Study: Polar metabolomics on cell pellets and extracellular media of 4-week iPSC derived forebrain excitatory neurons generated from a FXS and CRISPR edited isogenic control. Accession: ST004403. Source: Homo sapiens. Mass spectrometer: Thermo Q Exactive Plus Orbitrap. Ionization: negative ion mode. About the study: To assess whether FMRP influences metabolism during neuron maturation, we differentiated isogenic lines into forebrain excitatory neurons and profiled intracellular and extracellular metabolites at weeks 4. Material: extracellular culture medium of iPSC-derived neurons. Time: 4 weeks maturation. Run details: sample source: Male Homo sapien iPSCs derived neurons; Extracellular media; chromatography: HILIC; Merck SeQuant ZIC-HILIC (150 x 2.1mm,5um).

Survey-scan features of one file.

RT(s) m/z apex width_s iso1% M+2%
651 135.055 7.2e5 14 - -
651 184.062 7.2e5 13 - -
651 210.078 7.2e5 12 - -
651 174.066 7.1e5 13 - -
651 214.073 7.1e5 13 - -
651 190.073 7.0e5 13 - -
651 120.019 6.9e5 6 - -
651 108.055 6.7e5 14 - -
651 183.067 6.6e5 13 - -
651 166.061 6.4e5 13 - -
651 114.018 6.2e5 13 - -
651 213.089 6.1e5 12 - -
651 138.030 6.1e5 13 - -
651 147.030 6.1e5 13 - -
651 134.071 6.1e5 13 - -
651 94.029 6.0e5 16 - -
651 119.060 5.7e5 13 - -
651 161.082 5.7e5 13 - -
651 178.061 5.7e5 13 - -
651 212.094 5.6e5 13 - -
651 191.057 5.5e5 13 - -
651 185.083 5.5e5 13 - -
651 139.050 5.2e5 14 - -
651 96.055 5.2e5 13 - -
651 151.050 5.1e5 13 - -
651 96.008 5.1e5 14 - -
651 196.062 5.0e5 13 - -
651 203.093 4.9e5 13 - -
651 135.030 4.8e5 14 - -
651 142.040 4.8e5 13 - -
651 158.035 4.7e5 12 - -
651 199.062 4.7e5 7 - -
651 176.046 4.5e5 12 - -
651 159.030 4.5e5 13 - -
651 113.034 4.5e5 14 - -
651 191.093 4.5e5 13 - -
651 140.045 4.3e5 14 - -
651 76.003 4.3e5 10 - -
651 193.072 4.3e5 13 - -
651 174.078 4.3e5 14 - -
651 165.077 4.2e5 14 - -
651 135.067 4.2e5 14 - -
651 172.051 4.2e5 13 - -
651 110.023 4.2e5 16 - -
651 158.071 4.1e5 13 - -
651 179.057 4.1e5 14 - -
651 199.073 4.0e5 12 - -
651 164.082 4.0e5 13 - -
651 115.029 3.8e5 13 - -
651 176.082 3.8e5 13 - -
651 155.035 3.8e5 12 - -
651 143.035 3.8e5 13 - -
651 104.024 3.7e5 6 - -
651 135.019 3.7e5 14 - -
651 98.035 3.6e5 14 - -
651 137.046 3.5e5 13 - -
651 151.061 3.5e5 13 - -
651 230.105 3.4e5 10 - -
651 182.046 3.3e5 12 - -
651 149.035 3.3e5 12 - -
651 127.050 3.2e5 14 - -
651 213.078 3.1e5 13 - -
651 117.045 3.1e5 13 - -
651 239.105 3.0e5 10 4 -
651 190.061 2.9e5 12 - -
651 219.088 2.9e5 12 - -
651 232.084 2.8e5 6 - -
651 94.040 2.8e5 13 - -
651 115.014 2.7e5 13 - -
651 217.073 2.7e5 13 - -
651 180.077 2.7e5 13 - -
651 215.093 2.6e5 12 - -
651 218.104 2.6e5 13 - -
651 168.041 2.5e5 9 - -
651 126.030 2.4e5 14 - -
651 257.116 2.4e5 10 - -
651 189.041 2.3e5 10 - -
651 95.060 2.3e5 13 - -
651 153.030 2.3e5 14 - -
651 246.100 2.2e5 10 - -
651 220.084 2.2e5 5 - -
651 100.003 2.1e5 16 - -
651 201.089 2.1e5 12 - -
652 111.007 6.2e5 4 - -
652 79.029 3.2e5 13 - -
652 141.030 3.1e5 10 - -
652 230.068 2.9e5 6 - -
652 224.094 2.8e5 6 - -
652 73.016 2.2e5 9 - -
652 336.859 5.6e5 14 - -
652 456.808 2.2e5 14 - -
654 121.028 4.0e5 48 - -
654 96.964 2.5e5 12 - -
655 129.018 6.6e5 12 - -
655 294.994 6.6e5 7 6 3
655 85.028 4.2e5 19 - -
657 173.008 1.0e6 10 - -
657 118.941 5.5e5 6 - -
657 372.971 5.3e5 4 18 -
657 158.934 2.2e5 9 - -
659 214.073 8.6e5 14 - -
659 114.018 7.7e5 16 - -
659 142.040 5.3e5 14 - -
659 217.073 4.7e5 16 - -
659 180.077 4.1e5 16 - -
659 218.068 3.9e5 14 - -
659 212.057 3.8e5 16 - -
659 190.062 3.8e5 14 - -
659 192.077 3.4e5 16 - -
659 172.070 3.2e5 16 - -
659 182.056 2.9e5 14 - -
659 155.045 2.6e5 16 - -
659 215.068 2.6e5 16 - -
659 141.030 2.5e5 16 - -
659 137.071 2.3e5 16 - -
659 152.082 2.1e5 16 - -
664 226.073 4.6e5 9 - -
664 253.085 2.9e5 14 - -
664 180.041 2.8e5 14 - -
664 271.095 2.6e5 6 4 -
664 282.111 2.4e5 14 - -
664 259.095 2.4e5 6 - -
664 222.078 2.2e5 9 - -
665 146.035 1.4e6 14 - -
665 177.077 1.4e6 16 - -
665 119.024 1.4e6 14 - -
665 146.071 1.4e6 16 - -
665 173.082 1.2e6 16 - -
665 116.024 1.2e6 14 - -
665 201.078 1.1e6 16 - -
665 117.020 1.1e6 14 - -
665 190.073 1.1e6 14 - -
665 164.046 1.1e6 16 - -
665 216.089 1.0e6 14 - -
665 152.046 1.0e6 14 - -
665 150.030 9.9e5 14 - -
665 184.062 9.7e5 14 - -
665 96.968 9.6e5 41 - -
665 158.046 9.3e5 14 - -
665 135.030 9.2e5 16 - -
665 108.055 9.2e5 16 - -
665 188.057 9.1e5 14 - -
665 120.019 9.0e5 16 - -
665 210.078 9.0e5 14 - -
665 147.030 8.4e5 16 - -
665 178.061 8.4e5 14 - -
665 139.050 8.0e5 16 - -
665 185.083 7.9e5 16 - -
665 174.066 7.5e5 14 - -
665 191.057 7.5e5 14 - -
665 161.082 7.2e5 16 - -
665 132.019 7.2e5 16 - -
665 96.055 7.2e5 16 - -
665 156.056 7.0e5 16 - -
665 200.094 7.0e5 14 - -
665 133.059 6.7e5 16 - -
665 196.062 6.6e5 14 - -
665 89.013 6.6e5 14 - -
665 183.067 6.4e5 14 - -
665 135.067 6.4e5 16 - -
665 212.094 6.4e5 14 - -
665 205.073 6.3e5 14 - -
665 165.077 6.3e5 14 - -
665 94.029 6.3e5 14 - -
665 151.050 6.2e5 16 - -
665 193.072 6.2e5 14 - -
665 203.057 6.1e5 14 - -
665 110.024 6.1e5 16 - -
665 199.062 5.9e5 14 - -
665 203.093 5.9e5 14 - -
665 169.051 5.7e5 14 - -
665 155.035 5.6e5 16 - -
665 211.073 5.6e5 16 - -
665 137.046 5.6e5 16 - -
665 159.030 5.6e5 14 - -
665 162.078 5.6e5 16 - -
665 158.035 5.5e5 14 - -
665 158.071 5.3e5 16 - -
665 135.019 5.2e5 14 - -
665 127.050 5.2e5 16 - -
665 191.093 5.0e5 14 - -
665 118.004 4.8e5 16 - -
665 149.035 4.7e5 14 - -
665 143.035 4.6e5 14 - -
665 162.030 4.5e5 14 - -
665 115.014 4.5e5 16 - -
665 185.046 4.3e5 14 - -
665 146.046 4.1e5 16 - -
665 176.082 4.1e5 14 - -
665 170.046 4.0e5 14 - -
665 182.047 4.0e5 14 - -
665 115.029 3.9e5 14 - -
665 172.051 3.9e5 14 - -
665 213.078 3.8e5 14 - -
665 207.088 3.5e5 14 - -
665 215.093 3.5e5 16 - -
665 97.003 3.4e5 14 - -
665 189.041 3.4e5 16 - -
665 126.030 3.4e5 16 - -
665 119.035 3.4e5 16 - -
